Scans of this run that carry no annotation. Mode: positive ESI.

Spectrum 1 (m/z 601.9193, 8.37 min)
599.464 <661> 448.288 <449> 447.302 <449> 389.249 <864> 380.201 <483> 351.180 <525> 350.264 <559> 326.155 <483> 314.211 <500> 313.204 <475> 309.014 <432> 269.016 <525> 249.125 <424> 233.177 <695> 231.154 <525> 230.088 <458> 224.165 <551> 215.145 <534> 213.010 <542> 207.098 <517> 197.084 <424> 175.130 <1000> 142.051 <432> 140.122 <441> 133.088 <491> 123.118 <475> 117.093 <542> 109.101 <576>

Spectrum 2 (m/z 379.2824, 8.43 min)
352.248 <64> 349.369 <76> 338.248 <74> 325.237 <60> 298.215 <92> 296.195 <111> 285.205 <99> 284.196 <77> 282.184 <129> 270.185 <159> 268.164 <56> 262.261 <61> 214.127 <76> 200.110 <97> 199.110 <55> 198.149 <63> 198.089 <94> 196.939 <61> 187.089 <66> 186.092 <131> 173.080 <215> 172.105 <59> 172.075 <1000> 160.070 <82> 159.066 <611> 158.060 <54> 149.022 <60> 98.864 <64>

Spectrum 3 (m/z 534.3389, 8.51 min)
534.338 <1000> 497.265 <118> 438.369 <111> 425.221 <102> 424.209 <116> 423.229 <111> 422.216 <271> 401.178 <125> 391.242 <95> 391.152 <104> 366.148 <102> 335.210 <104> 325.273 <137> 307.197 <109> 304.194 <97> 302.830 <132> 297.152 <111> 282.280 <141> 278.167 <125> 264.266 <176> 259.167 <102> 222.105 <95> 219.170 <93> 217.200 <113> 204.140 <113> 199.144 <93> 104.108 <123> 95.086 <107>

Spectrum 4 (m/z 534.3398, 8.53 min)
534.339 <1000> 497.224 <107> 489.748 <100> 478.272 <97> 476.783 <116> 443.237 <95> 423.217 <152> 422.216 <323> 414.214 <90> 400.481 <92> 397.372 <100> 391.738 <133> 352.299 <128> 313.264 <88> 307.116 <112> 301.199 <123> 279.152 <93> 278.170 <93> 266.155 <93> 264.270 <155> 260.163 <93> 250.177 <95> 221.125 <98> 170.991 <88> 161.021 <90> 143.013 <95> 124.040 <107> 93.069 <111>

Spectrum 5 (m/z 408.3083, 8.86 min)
404.342 <392> 377.173 <246> 323.161 <241> 308.327 <286> 278.203 <241> 268.179 <191> 265.274 <231> 264.265 <729> 250.778 <251> 250.180 <196> 226.257 <327> 209.013 <266> 197.079 <332> 184.072 <1000> 183.844 <322> 183.087 <663> 172.067 <261> 163.109 <201> 158.061 <236> 156.116 <301> 144.988 <236> 126.009 <231> 125.007 <271> 120.091 <246> 96.083 <342> 86.094 <226> 80.049 <352> 60.963 <271>

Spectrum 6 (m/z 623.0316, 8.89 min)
623.027 <1000> 541.007 <477> 540.003 <931> 496.002 <431> 478.983 <328> 477.988 <540> 455.991 <500> 448.259 <339> 416.973 <558> 413.974 <615> 393.977 <460> 383.998 <402> 364.290 <328> 363.327 <356> 331.957 <333> 310.179 <368> 294.250 <391> 289.942 <328> 269.143 <379> 264.268 <638> 231.108 <379> 225.149 <379> 224.943 <391> 222.117 <333> 205.084 <351> 150.087 <345> 107.084 <368> 104.112 <385>

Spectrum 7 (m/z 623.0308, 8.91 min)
623.032 <1000> 621.433 <378> 559.057 <253> 558.014 <275> 541.030 <288> 540.010 <936> 498.977 <279> 477.993 <412> 456.006 <245> 435.332 <275> 418.859 <275> 417.355 <245> 415.965 <490> 413.982 <309> 393.969 <288> 332.000 <378> 309.179 <271> 290.155 <275> 274.100 <245> 265.272 <399> 264.265 <537> 248.974 <300> 242.276 <283> 234.149 <292> 227.128 <245> 182.118 <279> 177.083 <339> 107.049 <275>

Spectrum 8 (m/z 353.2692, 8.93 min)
316.167 <345> 312.280 <446> 295.280 <509> 284.200 <527> 280.264 <491> 267.164 <500> 256.263 <382> 245.222 <464> 238.090 <464> 211.114 <345> 203.144 <555> 196.103 <436> 192.143 <364> 186.090 <364> 185.072 <418> 184.075 <609> 184.035 <555> 173.085 <536> 172.078 <927> 159.070 <1000> 148.082 <418> 142.158 <400> 125.000 <563> 119.035 <545> 116.985 <691> 114.126 <582> 104.847 <373> 95.091 <573>

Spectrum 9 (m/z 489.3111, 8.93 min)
489.315 <1000> 487.363 <148> 483.434 <108> 455.171 <108> 451.366 <153> 399.181 <102> 395.362 <115> 380.202 <124> 378.285 <126> 369.357 <148> 369.331 <208> 323.268 <135> 321.159 <119> 319.814 <119> 287.123 <100> 282.236 <97> 271.159 <106> 232.140 <137> 230.151 <148> 218.062 <100> 210.185 <95> 201.044 <117> 176.084 <164> 171.118 <159> 152.061 <119> 149.134 <144> 146.060 <135> 97.099 <113>

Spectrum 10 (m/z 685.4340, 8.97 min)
685.435 <1000> 683.482 <110> 629.414 <72> 618.388 <71> 616.486 <90> 585.515 <74> 552.328 <74> 547.470 <131> 496.262 <72> 450.298 <80> 425.238 <79> 388.213 <71> 372.700 <78> 355.256 <83> 335.166 <71> 324.209 <75> 286.184 <79> 283.269 <80> 277.156 <74> 269.874 <82> 269.169 <86> 234.177 <98> 192.151 <98> 184.071 <154> 177.128 <84> 157.133 <76> 154.105 <74> 136.929 <72>

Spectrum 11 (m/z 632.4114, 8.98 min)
632.412 <1000> 629.453 <98> 616.491 <91> 574.399 <140> 573.405 <98> 572.385 <299> 534.346 <126> 522.284 <100> 521.285 <136> 520.289 <216> 491.347 <101> 489.309 <92> 481.312 <91> 460.269 <204> 408.153 <112> 368.350 <94> 333.979 <98> 332.189 <97> 320.262 <100> 310.155 <169> 307.013 <107> 269.102 <178> 264.266 <169> 247.046 <98> 241.003 <100> 211.061 <97> 161.057 <156> 154.063 <103>

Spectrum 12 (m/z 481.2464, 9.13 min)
481.248 <1000> 478.314 <172> 425.176 <185> 421.903 <106> 402.364 <134> 401.241 <99> 349.179 <99> 326.320 <97> 285.152 <97> 275.093 <112> 229.139 <164> 215.049 <95> 215.014 <134> 205.189 <127> 195.088 <108> 185.084 <112> 182.085 <138> 177.056 <103> 167.047 <131> 159.097 <97> 149.093 <106> 145.100 <101> 130.071 <123> 107.970 <119> 107.084 <131> 97.104 <172> 95.088 <129> 91.053 <157>

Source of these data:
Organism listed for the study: Homo sapiens
Acquired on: maXis
Preparation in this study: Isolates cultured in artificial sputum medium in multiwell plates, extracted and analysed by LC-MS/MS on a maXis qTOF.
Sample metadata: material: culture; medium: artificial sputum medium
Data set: CF Strains ASM Media
Keywords: Cystic Fibrosis, isolates, pathogen
